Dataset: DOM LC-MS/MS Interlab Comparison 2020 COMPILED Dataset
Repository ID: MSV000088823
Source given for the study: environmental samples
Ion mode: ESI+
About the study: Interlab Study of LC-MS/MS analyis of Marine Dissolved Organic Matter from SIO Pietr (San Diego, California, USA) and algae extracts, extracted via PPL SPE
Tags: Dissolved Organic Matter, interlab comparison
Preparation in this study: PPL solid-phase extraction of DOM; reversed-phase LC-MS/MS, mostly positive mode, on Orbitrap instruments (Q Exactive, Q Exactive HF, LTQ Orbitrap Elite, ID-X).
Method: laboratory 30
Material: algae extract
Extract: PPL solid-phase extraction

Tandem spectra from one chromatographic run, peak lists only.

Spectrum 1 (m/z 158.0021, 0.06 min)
[55.934,9]
[78.997,6]
[90.947,2]
[97.007,21]
[106.991,36]
[111.968,4]
[125.002,100]
[125.960,3]
[128.950,11]
[135.945,5]
[146.960,9]
[148.018,2]
[153.955,5]

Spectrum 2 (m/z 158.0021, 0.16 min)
[55.934,10]
[78.997,7]
[97.007,22]
[106.991,37]
[111.968,4]
[125.002,100]
[125.960,2]
[128.950,11]
[129.978,2]
[135.945,5]
[146.961,9]
[148.018,3]
[153.955,5]

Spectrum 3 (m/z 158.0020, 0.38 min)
[55.934,9]
[78.997,8]
[97.007,22]
[106.991,39]
[111.968,4]
[125.002,100]
[128.950,10]
[135.945,5]
[146.960,9]
[148.018,3]
[153.955,5]
[158.002,2]

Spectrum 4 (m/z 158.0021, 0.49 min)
[55.934,9]
[78.997,8]
[97.007,21]
[106.991,42]
[111.968,3]
[125.002,100]
[125.960,2]
[128.950,11]
[135.945,6]
[146.960,9]
[153.955,5]
[158.002,2]

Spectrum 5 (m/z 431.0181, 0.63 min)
[71.975,43]
[80.948,4]
[82.944,3]
[96.124,2]
[363.031,100]
[394.967,16]
[412.981,4]

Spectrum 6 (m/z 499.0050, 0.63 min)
[72.876,2]
[93.054,4]
[277.088,14]
[439.140,100]
[441.145,13]

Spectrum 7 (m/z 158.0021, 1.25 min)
[55.934,10]
[70.065,3]
[78.997,8]
[88.968,2]
[90.947,2]
[97.007,21]
[98.059,3]
[106.991,42]
[111.968,4]
[125.002,100]
[125.960,2]
[128.950,12]
[135.945,6]
[146.960,10]
[148.018,2]
[153.955,6]

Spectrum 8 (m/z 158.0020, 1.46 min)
[55.934,9]
[78.997,7]
[90.947,2]
[97.007,21]
[106.991,40]
[111.968,3]
[125.002,100]
[125.960,2]
[128.950,11]
[135.945,6]
[146.960,9]
[148.018,2]
[153.955,6]
[158.002,2]

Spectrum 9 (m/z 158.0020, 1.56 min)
[55.934,10]
[78.997,7]
[97.007,22]
[106.991,40]
[111.968,3]
[125.002,100]
[125.960,2]
[128.950,11]
[135.945,5]
[146.960,9]
[148.018,2]
[153.955,5]

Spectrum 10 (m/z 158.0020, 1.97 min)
[55.934,9]
[78.997,9]
[97.007,22]
[98.059,3]
[106.991,44]
[111.968,3]
[125.002,100]
[128.950,10]
[135.945,5]
[146.960,8]
[148.018,2]
[153.955,5]
[158.002,2]

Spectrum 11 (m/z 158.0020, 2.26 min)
[55.934,8]
[78.997,8]
[97.007,21]
[106.991,44]
[111.968,2]
[125.002,100]
[128.950,9]
[135.945,5]
[146.960,7]
[148.018,3]
[153.955,4]
[158.002,2]

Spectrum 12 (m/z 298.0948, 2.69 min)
[70.065,2]
[84.959,8]
[87.044,4]
[145.016,4]
[163.027,4]
[185.048,2]
[203.058,3]
[211.063,12]
[229.073,24]
[247.084,20]
[257.068,28]
[262.179,3]
[265.096,3]
[275.079,100]
[280.153,3]
[280.191,5]
[293.089,8]
[298.092,6]
